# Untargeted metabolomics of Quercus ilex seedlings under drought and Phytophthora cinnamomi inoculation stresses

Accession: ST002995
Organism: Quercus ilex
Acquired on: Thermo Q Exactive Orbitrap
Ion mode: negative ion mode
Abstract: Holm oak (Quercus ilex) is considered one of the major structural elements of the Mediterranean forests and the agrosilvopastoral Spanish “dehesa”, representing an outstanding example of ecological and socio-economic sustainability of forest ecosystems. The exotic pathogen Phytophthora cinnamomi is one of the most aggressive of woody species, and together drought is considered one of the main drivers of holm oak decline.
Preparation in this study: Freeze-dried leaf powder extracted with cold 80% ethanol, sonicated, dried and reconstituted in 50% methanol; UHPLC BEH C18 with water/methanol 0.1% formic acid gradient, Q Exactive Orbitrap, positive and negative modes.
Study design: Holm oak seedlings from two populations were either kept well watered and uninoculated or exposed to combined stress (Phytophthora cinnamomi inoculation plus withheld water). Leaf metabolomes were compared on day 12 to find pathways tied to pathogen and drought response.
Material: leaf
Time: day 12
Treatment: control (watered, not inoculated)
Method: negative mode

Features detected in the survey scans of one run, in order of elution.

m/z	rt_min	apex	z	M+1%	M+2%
433.2083	6.68	1.4e6	1	22	-
551.2706	6.68	1.4e6	-	-	-
537.2181	6.68	7.4e5	-	-	-
557.0908	6.68	7.0e5	-	-	-
577.2500	6.68	6.7e5	1	28	-
491.1922	6.68	5.8e5	-	-	-
451.2193	6.68	5.6e5	-	-	-
619.2004	6.70	4.8e6	1	30	10
551.2129	6.70	3.0e6	1	26	-
457.1713	6.70	2.7e6	-	-	-
475.2181	6.70	2.1e6	-	-	-
511.1449	6.70	2.0e6	1	25	-
573.1963	6.70	1.7e6	-	-	-
567.1139	6.70	1.7e6	1	33	-
415.1583	6.70	1.5e6	-	-	-
601.2123	6.70	1.3e6	-	-	-
525.2546	6.70	1.1e6	1	29	-
113.0242	6.70	1.1e6	-	-	-
543.1716	6.70	1.1e6	1	24	-
405.2126	6.70	1.0e6	-	-	-
745.3068	6.70	1.0e6	1	44	-
445.1481	6.70	9.2e5	-	-	-
343.1540	6.70	7.7e5	-	-	-
603.1852	6.70	7.2e5	-	-	-
403.0277	6.70	6.6e5	-	-	-
289.0351	6.70	5.8e5	-	-	-
543.2431	6.70	5.7e5	-	-	-
541.1855	6.70	5.7e5	-	-	-
611.1950	6.70	5.3e5	-	-	-
617.2231	6.70	4.9e5	-	-	-
487.1612	6.70	4.8e5	-	-	-
589.2497	6.71	4.3e6	1	31	-
475.1795	6.71	2.3e6	1	18	-
115.9205	6.71	2.0e6	-	-	-
407.1920	6.71	1.7e6	1	24	-
657.2387	6.71	1.2e6	-	-	-
245.1392	6.71	1.1e6	-	-	-
565.2497	6.71	1.0e6	-	-	-
243.1600	6.71	6.2e5	-	-	-
443.1551	6.71	5.8e5	-	-	-
361.1865	6.71	5.5e5	-	-	-
641.2204	6.71	4.8e5	-	-	-
517.2283	6.72	2.9e6	1	28	-
627.1349	6.72	2.6e6	1	40	-
101.9336	6.72	1.5e6	-	-	-
263.1286	6.72	1.5e6	-	-	-
297.0742	6.72	1.3e6	-	-	-
462.1672	6.72	1.1e6	-	-	-
569.2225	6.72	1.1e6	1	32	-
289.0663	6.72	1.1e6	-	-	-
213.1131	6.72	8.2e5	-	-	-
565.1523	6.72	7.6e5	-	-	-
319.0559	6.72	7.6e5	-	-	-
585.3487	6.72	6.4e5	1	44	-
971.3548	6.72	5.7e5	1	55	-
513.1604	6.72	5.2e5	-	-	-
547.2390	6.74	4.4e6	1	28	-
157.0868	6.74	2.1e6	-	-	-
573.2335	6.74	1.5e6	-	-	-
479.1552	6.74	1.4e6	-	-	-
535.2021	6.74	1.3e6	1	32	-
265.1055	6.74	9.0e5	-	-	-
489.1973	6.74	7.4e5	-	-	-
266.9187	6.74	6.3e5	-	-	-
533.2232	6.74	6.0e5	1	31	-
599.2334	6.74	5.9e5	-	-	-
813.2959	6.74	5.6e5	1	56	-
421.2076	6.74	5.4e5	-	-	-
445.2440	6.75	4.2e6	1	26	-
473.2024	6.75	1.1e6	-	-	-
577.2108	6.75	1.1e6	1	21	-
519.1138	6.75	9.6e5	-	-	-
503.1770	6.75	8.7e5	-	-	-
645.2738	6.75	8.6e5	-	-	-
254.9262	6.75	7.0e5	-	-	-
683.2555	6.75	5.3e5	-	-	-
597.1245	6.76	2.3e6	1	33	-
569.1636	6.76	2.0e6	-	-	-
553.2285	6.76	1.8e6	1	24	-
495.1623	6.76	1.5e6	-	-	-
471.1869	6.76	1.4e6	1	25	-
455.1709	6.76	1.4e6	1	33	-
533.2595	6.76	1.4e6	-	-	-
535.2384	6.76	1.2e6	1	28	-
341.1235	6.76	1.0e6	-	-	-
485.1642	6.76	8.9e5	-	-	-
415.1969	6.76	8.1e5	-	-	-
621.2169	6.76	7.6e5	-	-	-
561.2165	6.76	7.6e5	-	-	-
539.1751	6.76	6.1e5	-	-	-
523.2179	6.78	2.2e6	1	28	-
481.1712	6.78	1.4e6	1	22	-
598.4179	6.78	9.7e5	-	-	-
527.2124	6.78	8.1e5	1	28	-
637.2103	6.78	6.9e5	-	-	-
563.2106	6.78	5.8e5	-	-	-
339.1291	6.78	5.8e5	-	-	-
423.2961	6.79	4.9e6	1	25	-
579.2266	6.79	4.5e6	1	28	-
387.1657	6.79	2.4e6	1	25	-
491.1742	6.79	1.4e6	1	16	-
471.1659	6.79	8.9e5	-	-	-
317.1600	6.79	8.3e5	-	-	-
549.2168	6.79	6.7e5	-	-	-
643.2392	6.79	5.9e5	-	-	-
465.2353	6.79	5.9e5	-	-	-
531.2054	6.80	4.3e6	1	23	-
509.1655	6.80	2.3e6	1	30	-
908.5164	6.80	2.0e6	1	62	24
93.0686	6.80	1.7e6	-	-	-
293.0488	6.80	1.6e6	1	16	-
93.0668	6.80	1.3e6	-	-	-
713.2659	6.80	1.2e6	-	-	-
481.2288	6.80	9.8e5	1	28	-
585.2548	6.80	7.0e5	-	-	-
972.5606	6.80	6.7e5	1	56	-
791.5819	6.80	6.7e5	1	24	-
615.2443	6.80	5.8e5	-	-	-
837.6729	6.80	5.3e5	-	-	-
589.2484	6.82	2.3e6	-	-	-
495.1868	6.82	1.7e6	-	-	-
853.5761	6.82	1.7e6	1	46	15
922.5321	6.83	3.1e6	1	56	24
443.1919	6.83	2.6e6	1	26	-
549.2547	6.83	2.3e6	1	29	-
501.1767	6.83	1.1e6	1	33	-
92.9551	6.83	1.1e6	-	-	-
902.5638	6.83	6.5e5	1	66	-
657.2365	6.83	5.4e5	-	-	-
743.2769	6.83	4.8e5	-	-	-
543.2054	6.85	2.4e6	1	28	-
112.9816	6.85	2.3e6	-	-	-
513.1968	6.85	1.6e6	-	-	-
581.3162	6.85	1.3e6	-	-	-
477.1977	6.85	1.3e6	1	22	55
467.3234	6.85	9.3e5	-	-	-
613.2284	6.85	9.1e5	1	36	-
645.1816	6.85	7.0e5	-	-	-
213.1132	6.85	6.6e5	-	-	-
601.2499	6.85	5.3e5	1	40	-
655.2593	6.85	5.1e5	1	47	-
599.2723	6.85	4.8e5	-	-	-
583.2391	6.86	4.8e6	1	28	-
631.2391	6.86	3.3e6	1	35	-
475.2181	6.86	2.0e6	1	27	-
653.2213	6.86	9.2e5	-	-	-
603.2443	6.86	8.8e5	1	35	-
505.2289	6.86	7.4e5	1	30	85
564.1699	6.86	6.9e5	-	-	-
699.2269	6.86	6.2e5	-	-	-
551.1767	6.87	1.6e6	1	28	-
587.2486	6.87	1.2e6	-	-	-
557.2596	6.87	1.1e6	1	34	-
493.2081	6.87	9.6e5	-	-	-
241.1079	6.87	5.8e5	-	-	-
619.1641	6.87	5.4e5	-	-	-
465.1761	6.89	4.0e6	1	22	-
489.2678	6.89	3.7e6	1	21	-
421.2804	6.89	3.6e6	-	-	-
577.2108	6.89	1.9e6	1	30	-
551.2129	6.89	1.4e6	1	31	-
569.2590	6.89	1.2e6	1	28	-
503.2127	6.89	1.2e6	1	20	-
214.1446	6.89	9.5e5	-	-	-
547.2025	6.89	8.2e5	1	20	-
561.1945	6.89	8.1e5	-	-	-
811.3174	6.89	6.8e5	-	-	-
533.1635	6.89	6.5e5	-	-	-
483.2091	6.89	6.2e5	-	-	-
671.2923	6.89	6.0e5	-	-	-
499.1815	6.90	4.1e6	1	27	-
377.2903	6.90	1.1e6	-	-	-
395.1470	6.90	1.1e6	-	-	-
435.2232	6.90	1.1e6	-	-	-
573.2335	6.90	9.1e5	-	-	-
493.1713	6.90	9.0e5	-	-	-
467.1920	6.90	8.2e5	-	-	-
521.1659	6.90	7.2e5	-	-	-
559.2387	6.90	6.7e5	-	-	-
553.2286	6.91	3.2e6	1	31	-
110.9757	6.91	2.9e6	-	-	-
557.1635	6.91	2.1e6	1	20	-
581.2230	6.91	1.7e6	1	28	84
487.1795	6.91	1.3e6	-	-	-
495.1643	6.91	1.1e6	-	-	-
625.2488	6.91	1.0e6	1	43	-
241.1444	6.91	9.4e5	-	-	-
207.0660	6.91	5.6e5	-	-	-
645.2748	6.91	5.6e5	-	-	-
591.1380	6.91	5.3e5	-	-	-
509.1655	6.91	5.3e5	-	-	-
641.1666	6.91	5.1e5	-	-	-
413.1450	6.93	4.8e6	1	19	-
443.2282	6.93	2.7e6	1	24	-
112.9817	6.93	2.4e6	-	-	-
577.2860	6.93	2.0e6	1	31	7
511.2163	6.93	1.7e6	1	31	-
481.1324	6.93	1.5e6	-	-	-
569.3537	6.93	1.3e6	1	38	-
547.2391	6.93	1.1e6	1	32	-
